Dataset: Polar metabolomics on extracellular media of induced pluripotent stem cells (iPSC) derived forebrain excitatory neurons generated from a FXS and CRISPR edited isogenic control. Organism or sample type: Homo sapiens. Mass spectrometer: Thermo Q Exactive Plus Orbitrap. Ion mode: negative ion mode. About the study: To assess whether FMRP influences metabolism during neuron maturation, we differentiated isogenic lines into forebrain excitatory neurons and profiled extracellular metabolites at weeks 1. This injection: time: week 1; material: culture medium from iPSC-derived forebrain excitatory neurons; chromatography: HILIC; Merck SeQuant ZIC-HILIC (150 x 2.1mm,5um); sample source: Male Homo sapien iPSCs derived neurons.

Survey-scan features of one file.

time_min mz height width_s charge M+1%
10.91 159.030 8.1e4 34 - -
10.91 134.071 7.9e4 16 - -
10.91 230.105 7.9e4 7 - -
10.91 229.084 7.2e4 7 - -
10.91 176.057 6.7e4 9 - -
10.91 118.004 6.3e4 34 - -
10.91 191.019 5.4e4 6 - -
10.91 190.062 5.2e4 32 - -
10.91 201.089 4.5e4 9 - -
10.91 115.050 4.3e4 23 - -
10.91 207.088 4.2e4 7 - -
10.91 217.084 3.9e4 7 - -
10.91 317.828 3.3e4 3 - -
10.91 139.014 3.3e4 10 - -
10.91 278.872 3.2e4 6 - -
10.91 220.084 3.1e4 6 - -
10.91 135.038 3.0e4 9 - -
10.94 184.062 1.4e5 12 - -
10.94 352.959 1.4e5 16 1 5
10.94 146.054 9.9e4 12 - -
10.94 156.056 9.5e4 34 - -
10.94 155.035 9.4e4 12 - -
10.94 158.035 8.4e4 10 - -
10.94 238.891 7.5e4 8 - -
10.94 199.062 7.4e4 34 - -
10.94 147.030 7.3e4 29 - -
10.94 226.073 7.2e4 7 - -
10.94 143.035 6.6e4 6 - -
10.94 176.046 6.6e4 12 - -
10.94 151.061 5.1e4 10 - -
10.94 212.057 5.0e4 9 - -
10.94 215.093 4.7e4 32 - -
10.94 131.060 4.3e4 9 - -
10.94 218.068 4.2e4 18 - -
10.94 180.077 4.2e4 12 - -
10.94 76.003 4.1e4 13 - -
10.94 108.032 3.8e4 10 - -
10.94 234.100 3.6e4 4 - -
10.94 172.070 3.1e4 9 - -
10.96 79.956 1.5e5 6 - -
10.96 117.019 1.1e5 9 - -
10.96 216.897 7.5e4 20 - -
10.96 238.879 5.4e4 21 - -
10.96 336.847 4.7e4 19 1 11
10.96 352.824 4.0e4 18 - -
10.96 436.811 3.5e4 13 - -
10.96 271.095 3.4e4 8 - -
10.99 96.967 2.1e5 4 - -
10.99 218.905 1.1e5 18 - -
10.99 194.917 6.7e4 7 - -
10.99 96.952 6.4e4 6 - -
10.99 314.877 5.4e4 10 - -
10.99 308.048 3.8e4 20 - -
10.99 151.075 3.4e4 54 - -
10.99 136.039 3.4e4 31 - -
11.01 176.916 2.2e5 12 - -
11.01 138.970 2.0e5 10 - -
11.01 94.003 1.5e5 6 - -
11.01 96.969 1.3e5 7 - -
11.01 96.954 1.2e5 6 - -
11.01 97.963 7.0e4 15 - -
11.01 98.035 6.1e4 6 - -
11.01 158.054 5.2e4 19 - -
11.01 94.040 4.1e4 9 - -
11.01 121.059 3.7e4 6 - -
11.01 126.030 3.5e4 9 - -
11.01 338.855 3.3e4 16 - -
11.01 123.038 3.2e4 10 - -
11.02 336.859 2.6e5 15 - -
11.02 434.814 1.1e5 13 1 21
11.02 254.894 9.6e4 12 - -
11.04 314.865 2.3e5 13 1 16
11.04 79.956 1.9e5 6 - -
11.04 195.926 1.8e5 15 - -
11.04 456.809 8.8e4 15 - -
11.04 103.039 4.4e4 42 - -
11.04 103.998 4.3e4 35 - -
11.04 259.840 7.3e4 15 - -
11.06 330.842 2.0e5 13 - -
11.06 236.884 1.9e5 10 - -
11.06 450.792 8.3e4 13 - -
11.06 130.929 5.3e4 63 - -
11.06 163.039 3.2e4 42 - -
11.08 196.885 8.4e4 18 - -
11.08 332.838 4.1e4 12 - -
11.08 570.743 3.6e4 13 - -
11.08 106.980 3.0e4 35 - -
11.11 175.936 5.8e4 16 - -
11.13 136.939 1.1e5 25 - -
11.13 96.929 6.9e4 6 - -
11.13 232.874 5.8e4 19 - -
11.13 254.857 5.2e4 7 - -
11.16 191.019 2.1e5 6 - -
11.16 176.932 8.4e4 28 - -
11.16 129.018 3.8e4 26 - -
11.16 111.008 3.5e4 15 - -
11.16 278.872 3.4e4 6 - -
11.16 358.841 3.1e4 7 - -
11.16 320.828 3.0e4 6 - -
11.18 252.915 1.5e5 6 - -
11.18 158.934 1.2e5 13 - -
11.18 152.917 1.1e5 26 - -
11.18 192.910 6.0e4 10 - -
11.18 260.873 4.0e4 6 - -
11.18 94.037 3.7e4 70 - -
11.18 153.030 3.4e4 20 - -
11.21 406.903 3.5e4 4 - -
11.21 195.067 3.0e4 7 - -
11.23 87.044 1.7e5 13 - -
11.23 224.906 4.7e4 9 - -
11.23 265.148 3.3e4 45 - -
11.25 116.927 2.0e5 16 - -
11.25 193.035 8.6e4 44 - -
11.25 100.003 4.2e4 16 - -
11.25 135.970 3.7e4 48 - -
11.28 135.944 4.8e4 42 - -
11.30 263.098 5.2e4 19 - -
11.30 77.968 3.3e4 25 - -
11.33 136.051 2.8e5 9 - -
11.35 176.043 3.3e4 10 - -
11.38 155.065 3.8e4 47 - -
11.40 96.968 1.9e5 71 - -
11.43 111.019 2.6e5 15 - -
11.43 93.045 4.0e4 20 - -
11.43 104.034 3.7e4 31 - -
11.45 117.019 1.6e5 6 - -
11.45 176.045 6.8e4 9 - -
11.45 246.100 5.5e4 4 - -
11.45 220.084 4.9e4 4 - -
11.45 84.019 4.9e4 22 - -
11.45 126.030 4.6e4 22 - -
11.45 97.003 4.5e4 19 - -
11.45 208.062 4.1e4 6 - -
11.45 122.071 3.9e4 10 - -
11.45 281.151 3.8e4 160 - -
11.45 131.060 3.6e4 9 - -
11.45 144.066 3.4e4 32 - -
11.45 167.107 3.3e4 19 - -
11.45 192.919 3.3e4 19 - -
11.45 235.074 3.2e4 6 - -
11.45 119.035 3.2e4 12 - -
11.45 195.067 3.2e4 6 - -
11.45 181.072 3.0e4 9 - -
11.47 165.019 3.2e4 17 - -
11.50 162.959 1.4e5 107 - -
11.50 228.932 6.6e4 76 - -
11.50 95.060 3.4e4 15 - -
11.52 74.992 2.0e5 79 - -
11.52 220.101 4.7e4 6 - -
11.55 168.049 3.4e4 20 - -
11.57 263.125 3.6e4 39 - -
11.60 131.082 1.8e5 20 - -
11.64 134.046 1.8e5 12 - -
11.64 123.901 3.1e4 16 - -
11.67 173.046 2.7e5 52 - -
11.67 119.024 2.5e5 46 - -
11.67 137.035 2.4e5 68 - -
11.67 201.078 2.0e5 52 - -
11.67 117.020 1.7e5 15 - -
11.67 183.067 1.6e5 17 - -
11.67 123.019 1.5e5 45 - -
11.67 178.061 1.4e5 15 - -
11.67 191.057 1.4e5 33 - -
11.67 212.094 1.4e5 17 - -
11.67 156.056 1.3e5 54 - -
11.67 159.030 1.2e5 13 - -
11.67 158.071 1.1e5 19 - -
11.67 155.035 9.9e4 19 - -
11.67 143.035 9.8e4 13 - -
11.67 135.019 9.6e4 30 - -
11.67 176.057 9.0e4 15 - -
11.67 172.051 9.0e4 41 - -
11.67 203.057 8.9e4 17 - -
11.67 255.100 8.8e4 10 - -
11.67 162.030 8.4e4 25 - -
11.67 149.035 7.9e4 44 - -
11.67 219.088 7.9e4 12 - -
11.67 190.062 7.9e4 15 - -
11.67 218.068 7.7e4 28 - -
11.67 79.029 7.0e4 7 - -
11.67 144.019 6.9e4 25 - -
11.67 189.041 6.9e4 7 - -
11.67 253.084 6.6e4 12 - -
11.67 115.014 6.0e4 20 - -
11.67 136.014 5.8e4 9 - -
11.67 197.083 5.6e4 29 - -
11.67 94.040 5.5e4 7 - -
11.67 230.068 5.5e4 11 - -
11.67 227.105 5.4e4 10 - -
11.67 218.104 5.2e4 25 - -
11.67 181.051 5.1e4 13 - -
11.67 187.073 5.1e4 13 - -
11.67 186.067 5.1e4 17 - -
11.67 257.116 5.0e4 12 - -
11.67 215.068 5.0e4 28 - -
11.67 231.100 4.7e4 8 - -
11.67 220.084 4.7e4 10 - -
11.67 258.100 4.7e4 10 - -
11.67 132.031 4.6e4 6 - -
11.67 126.019 4.6e4 39 - -
